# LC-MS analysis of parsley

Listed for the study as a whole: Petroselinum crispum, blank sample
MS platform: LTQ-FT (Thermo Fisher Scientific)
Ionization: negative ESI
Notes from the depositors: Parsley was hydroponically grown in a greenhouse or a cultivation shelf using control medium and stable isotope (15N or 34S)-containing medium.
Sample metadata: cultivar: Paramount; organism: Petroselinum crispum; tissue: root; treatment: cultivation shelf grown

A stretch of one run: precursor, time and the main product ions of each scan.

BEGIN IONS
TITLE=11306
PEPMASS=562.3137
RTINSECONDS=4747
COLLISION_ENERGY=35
269.1192 64
431.1977 9
502.4412 100
544.3180 4
END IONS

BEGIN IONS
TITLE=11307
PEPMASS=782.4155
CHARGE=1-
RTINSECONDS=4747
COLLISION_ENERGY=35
255.2364 7
286.7214 8
368.2949 21
376.3199 19
397.1432 62
408.1052 10
452.3237 73
453.8831 10
474.4216 7
561.3400 10
564.4844 10
632.3829 17
635.3284 33
652.1298 10
653.3927 100
678.1340 11
686.4734 30
697.4622 14
719.0009 7
720.3024 14
721.2604 61
734.4741 33
738.5202 31
744.6817 9
745.3466 12
748.1567 15
753.6757 31
764.5043 40
END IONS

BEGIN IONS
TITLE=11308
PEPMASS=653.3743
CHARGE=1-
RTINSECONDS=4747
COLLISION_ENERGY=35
287.1088 8
305.0864 5
306.1712 8
345.0794 5
397.1950 83
398.2905 100
415.1757 18
416.2808 31
447.3427 10
483.0825 6
515.5289 4
557.0443 11
608.0989 12
610.4348 11
627.2307 11
630.7855 6
636.2106 10
END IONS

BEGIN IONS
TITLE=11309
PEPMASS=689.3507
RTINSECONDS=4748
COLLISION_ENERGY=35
235.2409 4
281.3063 7
305.2364 11
308.2759 16
397.2290 100
415.2352 37
477.4383 12
489.3070 13
494.3677 10
562.2029 5
584.4971 10
605.0968 7
612.5428 6
630.5480 4
645.7621 29
653.1631 51
659.5062 9
END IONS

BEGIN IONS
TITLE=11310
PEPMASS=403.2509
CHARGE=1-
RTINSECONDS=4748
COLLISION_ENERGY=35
273.1988 6
339.2642 57
357.1860 100
359.3338 40
385.1876 17
END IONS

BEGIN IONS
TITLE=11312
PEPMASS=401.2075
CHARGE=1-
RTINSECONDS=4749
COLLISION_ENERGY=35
165.1826 11
186.0440 5
189.1620 5
192.0513 5
203.1805 23
229.2448 5
246.0945 5
255.1966 4
271.2779 12
272.2233 24
314.3548 11
357.2541 100
383.3728 6
END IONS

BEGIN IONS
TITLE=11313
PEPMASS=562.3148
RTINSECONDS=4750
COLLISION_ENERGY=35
269.1517 32
431.1976 10
502.3417 100
END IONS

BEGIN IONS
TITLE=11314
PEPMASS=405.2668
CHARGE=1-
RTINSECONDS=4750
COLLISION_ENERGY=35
341.2850 36
359.2429 100
373.2209 12
387.3368 33
END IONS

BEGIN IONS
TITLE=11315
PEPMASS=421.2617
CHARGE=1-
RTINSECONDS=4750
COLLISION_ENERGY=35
325.3611 30
339.0918 23
343.4037 9
357.3096 100
359.4135 11
366.1736 4
371.3928 4
375.1109 31
377.2682 17
389.3566 9
403.2876 19
404.8284 6
END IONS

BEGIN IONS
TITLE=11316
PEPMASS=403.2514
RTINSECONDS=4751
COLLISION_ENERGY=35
165.9808 4
339.3739 68
357.1744 100
359.2701 38
367.3399 5
385.2224 25
387.3503 10
END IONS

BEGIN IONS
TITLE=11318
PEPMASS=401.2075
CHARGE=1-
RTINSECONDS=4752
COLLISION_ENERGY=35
165.1892 12
192.0763 4
203.2379 22
229.1099 6
234.2979 6
246.2476 5
255.2582 6
271.2356 12
272.3177 16
314.3297 6
355.2805 6
357.2665 100
383.4134 11
END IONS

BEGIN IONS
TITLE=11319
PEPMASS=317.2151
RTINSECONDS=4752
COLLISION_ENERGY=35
299.2444 100
END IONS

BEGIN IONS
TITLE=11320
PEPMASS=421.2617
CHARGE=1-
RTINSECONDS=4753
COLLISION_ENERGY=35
234.2753 4
269.1431 8
337.2967 4
339.3763 27
341.4098 8
357.3454 100
374.9369 22
377.2001 31
403.1741 14
403.8089 6
404.4306 5
END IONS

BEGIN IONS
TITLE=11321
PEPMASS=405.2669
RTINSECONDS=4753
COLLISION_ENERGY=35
341.3889 19
359.2993 100
361.3357 8
373.2477 10
387.3900 25
END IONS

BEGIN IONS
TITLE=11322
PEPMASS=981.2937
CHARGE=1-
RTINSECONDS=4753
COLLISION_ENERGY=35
419.1998 100
465.4612 10
498.1466 9
563.5540 23
639.4923 22
660.6960 33
667.4739 20
674.7000 12
678.4486 14
708.0993 24
724.6547 17
757.3845 10
782.9199 78
791.2357 15
803.2135 8
815.1532 43
827.6293 49
828.6931 7
843.2025 75
843.8242 11
845.3356 14
883.1858 40
917.2314 30
951.1625 12
962.1841 30
963.2755 45
964.2568 32
966.8359 19
END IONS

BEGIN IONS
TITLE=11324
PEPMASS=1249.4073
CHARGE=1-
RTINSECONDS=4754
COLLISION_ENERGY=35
661.1282 6
799.2927 5
919.3411 17
921.3059 6
935.6329 6
937.3669 24
1084.0052 4
1085.2183 5
1111.2256 100
1128.6920 7
1129.4307 10
END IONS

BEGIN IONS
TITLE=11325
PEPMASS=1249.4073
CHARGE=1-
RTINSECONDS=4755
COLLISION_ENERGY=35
919.2059 14
920.3135 6
937.5353 6
938.3882 7
1085.4288 4
1111.3691 100
1112.4297 25
1129.1342 6
1130.3063 7
END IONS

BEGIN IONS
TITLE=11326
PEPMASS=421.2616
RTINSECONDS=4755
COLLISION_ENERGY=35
325.3163 23
331.3240 4
339.2751 26
345.3178 6
357.3368 100
359.3325 10
374.9968 32
377.2078 24
403.1371 17
404.1942 20
END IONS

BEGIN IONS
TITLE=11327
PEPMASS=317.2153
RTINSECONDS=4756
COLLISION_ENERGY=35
299.2560 100
END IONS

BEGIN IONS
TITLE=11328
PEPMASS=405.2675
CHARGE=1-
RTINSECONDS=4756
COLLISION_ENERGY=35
359.3105 100
361.3784 5
373.3452 15
387.3532 20
END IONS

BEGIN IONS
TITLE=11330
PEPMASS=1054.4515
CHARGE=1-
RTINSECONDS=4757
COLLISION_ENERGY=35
452.2368 5
486.1969 7
504.1467 21
538.1405 35
667.5923 5
734.3221 5
752.4164 15
762.3293 6
778.3734 11
796.3855 100
1010.3423 5
1036.4004 7
END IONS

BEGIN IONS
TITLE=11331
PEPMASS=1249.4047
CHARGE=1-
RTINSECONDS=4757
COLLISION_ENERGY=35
635.2360 7
817.2527 10
919.2108 31
935.6903 7
936.7540 11
937.4380 21
991.5452 6
1085.0695 18
1085.6724 8
1109.4291 7
1110.7361 42
1111.3923 100
1128.1177 4
1129.2250 21
END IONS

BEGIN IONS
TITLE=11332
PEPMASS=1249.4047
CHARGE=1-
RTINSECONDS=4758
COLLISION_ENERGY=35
919.2732 7
920.3274 6
937.2979 6
938.3506 5
1111.3403 100
1112.3425 17
1129.2017 6
END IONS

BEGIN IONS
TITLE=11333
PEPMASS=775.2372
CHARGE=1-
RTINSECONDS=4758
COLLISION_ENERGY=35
241.2856 10
250.9760 9
256.2822 8
300.0034 7
314.9948 15
325.1361 13
329.1733 59
343.2421 33
391.2245 17
419.0486 8
434.3836 41
443.3560 8
444.7560 23
445.4036 39
462.1152 100
463.2545 91
465.4014 9
503.1651 17
593.1733 11
594.3828 13
611.1827 15
637.1612 69
655.1010 38
673.4772 11
728.3859 29
729.7853 93
731.3968 12
757.1208 20
END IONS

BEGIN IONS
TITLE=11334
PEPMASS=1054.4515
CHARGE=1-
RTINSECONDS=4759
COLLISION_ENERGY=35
486.1212 16
504.4337 5
538.1364 34
539.3151 36
657.2554 9
743.6171 5
745.5790 9
753.6229 6
778.6432 13
779.5117 6
796.3346 39
797.4379 100
900.2766 5
954.0817 5
1011.3240 11
1012.2542 4
1032.5979 9
1037.4253 4
1040.2737 4
END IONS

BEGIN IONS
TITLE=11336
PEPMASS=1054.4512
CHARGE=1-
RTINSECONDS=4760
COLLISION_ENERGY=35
504.3294 13
520.2836 5
538.2714 32
752.4226 11
778.3473 4
796.2842 100
1010.5599 6
1036.3496 10
END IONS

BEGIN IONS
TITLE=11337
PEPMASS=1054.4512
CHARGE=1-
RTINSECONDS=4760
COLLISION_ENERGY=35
409.1024 4
486.2521 14
504.4392 7
505.3669 8
538.2078 29
539.1851 10
667.4817 6
675.1675 6
682.4596 6
694.3589 4
719.3887 6
752.3629 4
753.4594 8
778.3896 13
779.4055 13
796.2511 45
797.2612 100
797.9644 4
887.1025 6
1010.7449 5
1011.4690 9
1037.5745 6
END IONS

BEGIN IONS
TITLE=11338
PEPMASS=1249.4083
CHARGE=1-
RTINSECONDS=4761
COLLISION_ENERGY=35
755.3109 4
799.3319 5
919.4116 22
937.4764 8
1085.4348 8
1110.7900 23
1111.5276 100
1127.9934 5
1129.1407 12
END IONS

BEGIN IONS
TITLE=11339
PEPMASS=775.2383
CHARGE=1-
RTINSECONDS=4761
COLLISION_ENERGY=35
268.9935 6
313.1931 5
315.1834 29
325.1432 21
329.1042 38
341.0781 9
343.1733 31
419.3632 14
434.0225 17
445.2611 31
462.2314 100
463.2659 58
503.2972 5
509.2145 5
583.3877 4
585.3072 7
599.2802 5
637.2272 30
655.2138 14
663.4019 4
728.5283 25
729.2990 14
729.9957 7
731.2349 12
760.3941 5
END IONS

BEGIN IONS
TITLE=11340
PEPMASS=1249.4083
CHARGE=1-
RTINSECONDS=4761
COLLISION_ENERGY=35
919.2163 5
937.3398 4
1111.3577 100
1112.4456 11
END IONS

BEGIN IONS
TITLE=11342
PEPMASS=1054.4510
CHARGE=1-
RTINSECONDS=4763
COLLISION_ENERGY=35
486.1407 8
504.3703 15
520.2794 8
538.2188 48
752.4506 8
778.3914 15
796.2643 100
1010.5780 6
END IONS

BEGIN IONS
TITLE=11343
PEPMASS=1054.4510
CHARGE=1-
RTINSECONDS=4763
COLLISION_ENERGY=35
341.3779 8
486.3297 10
487.3411 5
504.2955 12
520.2839 5
538.2171 57
539.1887 18
719.1359 5
735.4778 4
745.4451 5
752.4447 9
763.3452 6
779.4808 8
796.3228 81
797.3816 100
1011.4004 4
1037.0488 6
END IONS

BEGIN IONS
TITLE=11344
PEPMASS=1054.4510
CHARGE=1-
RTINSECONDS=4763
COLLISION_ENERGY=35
417.4098 5
487.1361 6
504.3841 6
505.3102 7
506.3617 4
520.2850 4
538.2767 38
539.5088 22
540.1554 25
644.1624 4
734.5168 6
753.4597 6
754.6383 9
779.5358 6
796.4625 62
797.5837 100
798.4580 87
1011.6655 5
1038.3115 13
END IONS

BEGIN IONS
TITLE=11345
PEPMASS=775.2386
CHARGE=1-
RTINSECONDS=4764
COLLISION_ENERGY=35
251.0058 4
313.0510 12
315.2110 15
325.0183 10
329.1079 22
343.2115 16
391.0642 6
419.3469 16
434.3508 12
444.1232 10
445.3200 25
461.4819 11
462.1983 100
463.2001 34
475.2000 5
490.9506 4
503.2989 34
567.2756 6
583.3047 17
609.5790 7
611.3895 12
637.3743 17
654.9554 12
728.7982 7
729.8083 20
751.1273 6
END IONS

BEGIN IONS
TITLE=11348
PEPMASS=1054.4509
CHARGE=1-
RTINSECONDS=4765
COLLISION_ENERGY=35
325.2958 8
521.1896 5
538.3245 32
539.4203 25
540.3949 37
548.1449 6
735.4736 6
754.3263 8
763.3980 4
764.5074 10
779.9846 8
796.3788 14
797.3158 27
798.2983 100
969.6553 5
1038.2626 6
END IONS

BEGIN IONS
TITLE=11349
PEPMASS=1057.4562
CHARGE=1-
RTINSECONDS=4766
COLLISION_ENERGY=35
486.2554 9
488.1960 6
504.4314 6
539.4784 13
540.2592 41
541.3383 12
676.4191 5
726.9155 8
753.5381 7
754.4850 5
781.4215 5
797.0347 18
797.8140 14
798.9900 100
799.7452 8
842.2164 4
894.4742 4
969.3560 9
973.4155 6
1012.2168 5
1013.5000 11
1021.5142 6
END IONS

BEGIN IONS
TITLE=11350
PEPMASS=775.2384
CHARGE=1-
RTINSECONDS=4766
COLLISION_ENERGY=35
251.1709 5
313.0733 15
329.1511 22
330.0770 6
343.2314 17
391.1779 8
392.1866 6
419.2334 9
420.1215 25
445.4133 6
446.2340 9
463.0327 100
464.1336 22
473.4330 5
504.3951 42
583.7768 15
585.8151 7
625.4939 6
631.3841 6
638.1011 31
641.6824 23
655.9930 18
716.4727 7
729.7318 44
731.6606 5
743.4716 8
757.9235 12
758.6518 7
END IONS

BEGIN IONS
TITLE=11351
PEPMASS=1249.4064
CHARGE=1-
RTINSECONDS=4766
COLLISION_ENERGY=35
920.2629 11
1086.4083 5
1111.5481 28
1112.4302 100
1113.5090 24
1129.4341 7
1130.2188 9
END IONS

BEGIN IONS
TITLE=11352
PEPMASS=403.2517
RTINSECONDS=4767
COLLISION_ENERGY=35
328.2650 12
339.3298 12
357.2729 30
359.3315 8
371.3418 100
385.3479 6
END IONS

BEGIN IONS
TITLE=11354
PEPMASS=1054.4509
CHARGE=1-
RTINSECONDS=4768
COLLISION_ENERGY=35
339.2550 4
375.2467 10
378.2026 5
442.4996 5
470.2692 8
486.3040 5
487.1431 11
488.2827 11
504.1320 9
505.0651 18
506.2972 7
538.3453 40
539.2803 26
540.3184 44
700.4161 5
718.4471 5
735.9950 9
753.2548 11
754.6096 10
764.0078 6
779.1974 24
780.3127 8
796.5056 60
797.2378 85
798.3064 100
862.7275 6
1012.3992 15
1038.3726 6
END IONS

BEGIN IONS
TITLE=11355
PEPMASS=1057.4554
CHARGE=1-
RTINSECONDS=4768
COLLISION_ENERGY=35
377.3567 5
452.2987 9
469.0798 6
504.2851 13
506.4508 7
507.2915 6
522.2645 16
538.4373 11
539.8058 35
540.5983 17
541.3910 15
712.4186 10
718.2687 7
727.7707 5
728.7919 18
747.5186 22
754.3690 9
763.5481 5
798.4459 70
799.3608 100
852.5118 5
875.3116 4
894.3240 11
979.3062 6
1013.2922 18
1023.9076 5
1034.7333 4
1039.4858 25
END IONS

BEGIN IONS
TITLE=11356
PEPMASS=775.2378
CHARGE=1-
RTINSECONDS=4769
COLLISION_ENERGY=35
311.2355 9
313.1928 10
315.2091 18
324.7497 11
326.2257 10
329.1303 9
330.1736 22
347.4203 10
419.2581 42
420.3357 23
446.3263 19
462.2695 71
463.1603 100
464.3151 47
491.2812 11
503.2076 25
504.4767 32
517.1125 11
583.3174 11
638.0838 14
655.2470 9
656.1623 10
688.3112 16
700.3001 16
729.5724 39
730.4799 23
732.4802 10
757.7344 16
END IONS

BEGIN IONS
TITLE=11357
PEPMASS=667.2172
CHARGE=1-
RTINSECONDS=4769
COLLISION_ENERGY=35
193.0910 24
224.9886 14
325.2410 18
411.3535 24
417.0656 15
424.2821 16
437.4696 13
468.6648 46
473.1898 88
487.1078 17
493.1650 27
505.2870 100
519.5000 25
537.9598 29
539.3106 11
558.8005 18
575.4113 10
583.3700 11
591.6030 21
602.7951 44
620.6406 39
623.3220 45
628.4516 17
631.5899 15
634.5125 31
637.4603 31
648.9760 37
649.6254 16
END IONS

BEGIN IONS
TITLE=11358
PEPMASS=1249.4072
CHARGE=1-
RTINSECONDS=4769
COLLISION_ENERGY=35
920.4877 9
937.2578 6
938.3636 19
1086.2759 8
1111.5675 19
1112.3643 100
1113.3972 16
1129.4961 6
1130.2573 27
1131.3035 14
END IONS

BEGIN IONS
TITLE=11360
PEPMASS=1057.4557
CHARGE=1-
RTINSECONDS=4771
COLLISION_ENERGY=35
444.1241 8
456.4720 10
488.1568 11
503.0741 8
504.1763 8
507.2631 7
521.2496 9
522.3618 9
538.8978 28
539.8109 26
540.5087 12
541.3012 40
694.5867 19
703.4583 7
719.9020 9
753.7048 7
755.3962 18
781.4253 7
796.4230 11
797.4495 9
798.3928 74
799.3485 100
893.3788 11
927.7029 9
991.4852 8
1013.4462 15
1024.7491 13
1039.5996 12
END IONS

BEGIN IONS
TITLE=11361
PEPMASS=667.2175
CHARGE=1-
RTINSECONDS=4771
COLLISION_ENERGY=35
303.1278 29
459.8270 12
473.2898 100
482.4158 12
492.7240 14
497.2936 12
505.4166 57
508.4064 5
513.2501 15
517.2733 5
518.3722 8
548.2668 7
559.2132 11
567.3132 10
569.5020 7
583.4311 35
592.9030 4
599.4406 12
604.6302 6
620.9521 8
622.4188 16
623.2073 26
625.4818 5
629.0037 49
635.3559 12
639.3904 17
649.3322 11
650.2983 6
END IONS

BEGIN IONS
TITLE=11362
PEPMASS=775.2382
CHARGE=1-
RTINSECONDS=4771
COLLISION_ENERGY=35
313.1722 19
325.0849 20
329.1462 18
370.1608 35
391.1499 53
392.2604 37
420.2352 27
427.9435 21
446.2629 25
462.2071 36
463.2945 100
464.1906 34
475.0662 38
476.3216 23
483.4459 15
491.5107 30
503.2784 87
504.3310 73
584.3871 56
611.7557 15
624.2666 30
638.3015 38
655.1301 80
656.0789 60
730.0126 50
731.5746 19
732.6520 46
758.5270 43
END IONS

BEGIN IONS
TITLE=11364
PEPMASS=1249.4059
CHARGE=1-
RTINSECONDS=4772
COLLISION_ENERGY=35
461.3592 5
504.1309 4
608.9919 5
625.2787 18
626.3304 18
627.3610 4
818.4104 10
921.4958 5
937.3651 19
938.2859 52
939.2712 27
992.2773 9
1086.3214 25
1087.2458 6
1111.3423 12
1112.4185 100
1113.5093 13
1129.1464 13
1130.1819 89
1131.0963 34
1131.7031 7
1206.8820 5
END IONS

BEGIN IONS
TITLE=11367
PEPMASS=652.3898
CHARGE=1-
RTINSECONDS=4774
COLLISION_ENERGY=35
201.2175 7
308.1093 34
313.1610 12
375.7595 21
506.1732 14
514.3948 32
532.2169 27
553.5044 8
560.0681 19
565.3144 16
568.4670 11
576.3812 4
581.2665 9
589.0387 22
590.8884 11
601.3340 54
606.3602 100
607.4210 66
608.3395 43
610.3739 11
616.4155 44
621.4537 37
634.1149 12
636.9617 30
646.0104 11
END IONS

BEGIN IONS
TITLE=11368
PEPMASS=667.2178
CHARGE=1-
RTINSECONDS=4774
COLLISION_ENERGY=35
193.0671 23
325.3019 14
327.2302 17
343.3467 12
349.1497 25
352.3605 28
367.3937 8
383.2743 13
389.1395 11
407.1273 10
418.4588 27
466.4655 10
473.3934 100
482.9830 19
505.0959 27
533.3289 24
563.3448 13
581.3788 12
594.5615 39
605.1785 25
622.3655 28
623.3519 37
631.1192 33
635.6782 9
636.9882 10
648.4703 12
649.6285 39
650.2892 9
END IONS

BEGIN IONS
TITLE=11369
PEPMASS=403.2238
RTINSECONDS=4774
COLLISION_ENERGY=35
328.2280 15
339.3316 9
357.2714 16
371.2195 100
END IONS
